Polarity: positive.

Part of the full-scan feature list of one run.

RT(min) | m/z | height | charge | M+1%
2.50 | 467.271 | 7.9e3 | - | -
2.50 | 467.599 | 6.8e3 | - | -
2.50 | 779.857 | 6.5e3 | 2 | 84
2.50 | 413.243 | 5.8e3 | - | -
2.51 | 574.807 | 2.3e4 | 2 | 62
2.51 | 352.219 | 1.6e4 | 2 | 38
2.51 | 403.228 | 1.5e4 | 3 | 54
2.51 | 438.914 | 1.2e4 | 3 | 71
2.51 | 443.922 | 7.1e3 | - | -
2.51 | 365.727 | 6.7e3 | - | -
2.51 | 383.541 | 5.6e3 | - | -
2.51 | 536.240 | 5.5e3 | - | -
2.51 | 617.860 | 5.3e3 | 2 | 73
2.51 | 454.245 | 5.0e3 | - | -
2.51 | 247.144 | 2.2e4 | - | -
2.51 | 409.223 | 2.0e4 | 2 | 38
2.51 | 586.821 | 5.3e3 | - | -
2.52 | 198.941 | 1.6e4 | - | -
2.52 | 331.112 | 9.7e3 | - | -
2.52 | 429.257 | 8.6e3 | - | -
2.52 | 231.908 | 7.8e3 | - | -
2.52 | 120.080 | 7.3e3 | - | -
2.52 | 280.097 | 7.1e3 | - | -
2.52 | 101.950 | 6.8e3 | - | -
2.52 | 151.035 | 6.7e3 | - | -
2.52 | 391.724 | 2.3e4 | 2 | 44
2.52 | 643.961 | 1.8e4 | 3 | 84
2.52 | 585.373 | 1.1e4 | - | -
2.52 | 210.056 | 6.1e3 | - | -
2.52 | 146.058 | 6.0e3 | - | -
2.52 | 403.719 | 5.7e3 | - | -
2.52 | 501.772 | 5.5e3 | - | -
2.52 | 391.555 | 5.5e3 | - | -
2.52 | 538.959 | 5.4e3 | 3 | 87
2.52 | 169.046 | 4.9e3 | - | -
2.53 | 413.761 | 1.0e4 | - | -
2.53 | 452.917 | 9.4e3 | 3 | 66
2.53 | 364.221 | 8.7e3 | - | -
2.53 | 253.818 | 6.3e3 | - | -
2.53 | 404.544 | 5.4e3 | - | -
2.53 | 370.736 | 5.2e3 | - | -
2.53 | 499.753 | 4.9e3 | - | -
2.53 | 318.158 | 1.2e4 | 2 | 39
2.53 | 587.283 | 6.8e3 | 2 | 65
2.53 | 562.271 | 5.0e3 | 2 | 54
2.54 | 510.583 | 1.7e4 | 3 | 74
2.54 | 545.260 | 8.4e3 | 2 | 36
2.54 | 513.764 | 8.3e3 | 2 | 71
2.54 | 635.307 | 7.0e3 | - | -
2.54 | 545.007 | 6.3e3 | 2 | 73
2.54 | 508.594 | 5.7e3 | 3 | 103
2.54 | 630.316 | 4.9e3 | - | -
2.54 | 765.368 | 4.9e3 | 2 | 85
2.54 | 396.873 | 1.7e4 | 3 | 67
2.54 | 437.891 | 1.2e4 | 3 | 68
2.54 | 459.747 | 1.0e4 | 2 | 38
2.54 | 514.017 | 1.0e4 | - | -
2.54 | 424.496 | 8.1e3 | - | -
2.54 | 685.016 | 7.4e3 | 3 | 67
2.54 | 594.804 | 7.3e3 | 1 | 29
2.54 | 656.327 | 6.0e3 | 2 | 67
2.55 | 361.158 | 1.4e4 | 3 | 54
2.55 | 424.246 | 1.1e4 | 2 | 41
2.55 | 405.223 | 7.2e3 | 3 | 66
2.55 | 588.524 | 6.2e3 | 2 | 99
2.55 | 472.791 | 6.0e3 | - | -
2.55 | 565.330 | 5.7e3 | 3 | 82
2.55 | 670.329 | 5.5e3 | - | -
2.56 | 541.230 | 8.4e3 | - | -
2.56 | 588.777 | 7.6e3 | - | -
2.56 | 387.226 | 6.2e3 | 2 | 46
2.56 | 239.966 | 5.7e3 | - | -
2.56 | 631.336 | 5.0e3 | - | -
2.56 | 455.754 | 2.0e4 | 2 | 45
2.56 | 327.200 | 1.9e4 | 1 | 17
2.56 | 344.227 | 1.3e4 | - | -
2.56 | 667.322 | 1.0e4 | 2 | 41
2.56 | 301.694 | 7.9e3 | - | -
2.56 | 374.206 | 7.8e3 | - | -
2.56 | 501.301 | 6.8e3 | - | -
2.56 | 667.579 | 6.6e3 | - | -
2.56 | 395.726 | 6.2e3 | - | -
2.56 | 602.385 | 5.5e3 | - | -
2.56 | 447.227 | 5.3e3 | - | -
2.57 | 750.332 | 2.3e4 | 1 | 31
2.57 | 394.643 | 1.6e4 | 2 | 35
2.57 | 444.247 | 6.7e3 | - | -
2.57 | 263.433 | 6.4e3 | - | -
2.57 | 424.902 | 1.2e4 | 3 | 58
2.57 | 416.731 | 8.2e3 | - | -
2.57 | 319.142 | 6.5e3 | - | -
2.57 | 636.844 | 6.1e3 | 2 | 57
2.57 | 357.669 | 4.9e3 | - | -
2.58 | 476.559 | 2.5e4 | 3 | 70
2.58 | 714.334 | 1.2e4 | 2 | 78
2.58 | 578.793 | 1.0e4 | 1 | 29
2.58 | 350.204 | 8.6e3 | 2 | 45
2.58 | 391.193 | 8.5e3 | 2 | 40
2.58 | 706.345 | 6.3e3 | 2 | 82
2.58 | 546.775 | 1.8e4 | 2 | 39
2.58 | 425.897 | 1.5e4 | 3 | 64
2.58 | 638.336 | 1.2e4 | 2 | 64
2.58 | 743.429 | 9.4e3 | - | -
2.58 | 728.360 | 7.0e3 | 3 | 115
2.58 | 543.316 | 6.4e3 | - | -
2.58 | 489.206 | 5.4e3 | 3 | 66
2.58 | 471.234 | 5.2e3 | 3 | 84
2.58 | 431.249 | 4.8e3 | 1 | 39
2.59 | 546.526 | 1.3e4 | 2 | 89
2.59 | 578.799 | 1.1e4 | 2 | 59
2.59 | 271.178 | 6.3e3 | - | -
2.59 | 467.252 | 5.0e3 | - | -
2.59 | 515.288 | 2.5e4 | 2 | 68
2.59 | 343.861 | 1.2e4 | - | -
2.59 | 558.248 | 9.8e3 | 2 | 66
2.59 | 581.338 | 8.6e3 | 1 | 29
2.59 | 527.246 | 6.1e3 | 2 | 59
2.59 | 408.222 | 5.7e3 | - | -
2.59 | 351.833 | 5.0e3 | - | -
2.60 | 344.201 | 1.2e4 | 3 | 34
2.60 | 631.300 | 1.1e4 | 2 | 65
2.60 | 747.372 | 9.7e3 | 1 | 42
2.60 | 619.309 | 8.6e3 | 1 | 35
2.60 | 311.183 | 7.7e3 | 2 | 33
2.60 | 660.349 | 7.5e3 | 1 | 42
2.60 | 748.042 | 5.9e3 | 3 | 70
2.60 | 596.291 | 5.4e3 | - | -
2.60 | 472.283 | 4.8e3 | - | -
2.60 | 561.029 | 1.6e4 | 2 | 36
2.60 | 708.997 | 1.5e4 | 3 | 107
2.60 | 560.780 | 1.4e4 | 2 | 82
2.60 | 612.299 | 9.9e3 | 2 | 63
2.60 | 440.231 | 8.0e3 | 2 | 45
2.60 | 576.825 | 7.0e3 | 2 | 77
2.60 | 394.851 | 5.7e3 | - | -
2.61 | 828.089 | 2.8e4 | - | -
2.61 | 709.793 | 2.5e4 | - | -
2.61 | 529.026 | 2.4e4 | - | -
2.61 | 528.778 | 2.0e4 | 2 | 69
2.61 | 827.922 | 1.9e4 | 3 | 136
2.61 | 828.420 | 1.7e4 | - | -
2.61 | 710.364 | 1.6e4 | - | -
2.61 | 423.226 | 1.5e4 | 1 | 25
2.61 | 423.424 | 1.2e4 | - | -
2.61 | 993.703 | 1.1e4 | - | -
2.61 | 446.260 | 1.0e4 | 1 | 48
2.61 | 441.553 | 9.6e3 | 3 | 72
2.61 | 704.700 | 7.5e3 | 3 | 111
2.61 | 993.296 | 7.4e3 | - | -
2.61 | 554.289 | 6.9e3 | 2 | 57
2.61 | 423.628 | 6.5e3 | - | -
2.61 | 834.410 | 6.3e3 | - | -
2.61 | 453.730 | 6.3e3 | - | -
2.61 | 529.531 | 6.1e3 | - | -
2.61 | 627.994 | 5.6e3 | 3 | 63
2.61 | 660.776 | 5.0e3 | - | -
2.61 | 627.831 | 4.9e3 | 3 | 77
2.61 | 994.102 | 4.8e3 | - | -
2.61 | 710.222 | 2.5e4 | - | -
2.61 | 709.657 | 1.6e4 | - | -
2.61 | 621.318 | 1.6e4 | - | -
2.61 | 993.504 | 1.1e4 | - | -
2.61 | 516.289 | 1.1e4 | 2 | 53
2.61 | 621.197 | 1.0e4 | 2 | 51
2.61 | 621.571 | 9.7e3 | - | -
2.61 | 448.187 | 9.4e3 | 3 | 58
2.61 | 648.277 | 8.7e3 | 2 | 64
2.61 | 710.506 | 8.5e3 | - | -
2.61 | 993.305 | 7.5e3 | - | -
2.61 | 827.760 | 7.3e3 | - | -
2.61 | 993.903 | 7.3e3 | - | -
2.61 | 402.896 | 7.1e3 | 3 | 101
2.61 | 661.829 | 6.8e3 | - | -
2.61 | 452.729 | 6.5e3 | 2 | 80
2.61 | 538.279 | 6.2e3 | - | -
2.61 | 502.293 | 5.6e3 | - | -
2.61 | 662.322 | 5.4e3 | - | -
2.62 | 341.199 | 1.2e4 | 2 | 31
2.62 | 621.449 | 1.1e4 | - | -
2.62 | 380.190 | 8.8e3 | 3 | 52
2.62 | 399.523 | 8.6e3 | 3 | 71
2.62 | 494.949 | 7.4e3 | - | -
2.62 | 569.778 | 6.4e3 | 2 | 85
2.62 | 458.310 | 6.3e3 | - | -
2.62 | 828.750 | 6.2e3 | - | -
2.62 | 466.228 | 5.1e3 | - | -
2.62 | 671.783 | 4.9e3 | 2 | 67
2.62 | 573.818 | 1.8e4 | 2 | 66
2.62 | 546.930 | 1.1e4 | 3 | 88
2.62 | 352.204 | 7.5e3 | - | -
2.62 | 642.683 | 7.1e3 | 3 | 106
2.62 | 376.208 | 7.0e3 | 2 | 47
2.63 | 573.813 | 1.7e4 | 2 | 68
2.63 | 482.519 | 1.7e4 | - | -
2.63 | 482.267 | 1.5e4 | 2 | 66
2.63 | 326.530 | 6.7e3 | 3 | 49
2.63 | 489.289 | 6.7e3 | 2 | 46
2.63 | 293.184 | 6.0e3 | - | -
2.63 | 755.399 | 5.9e3 | - | -
2.63 | 605.321 | 5.2e3 | - | -
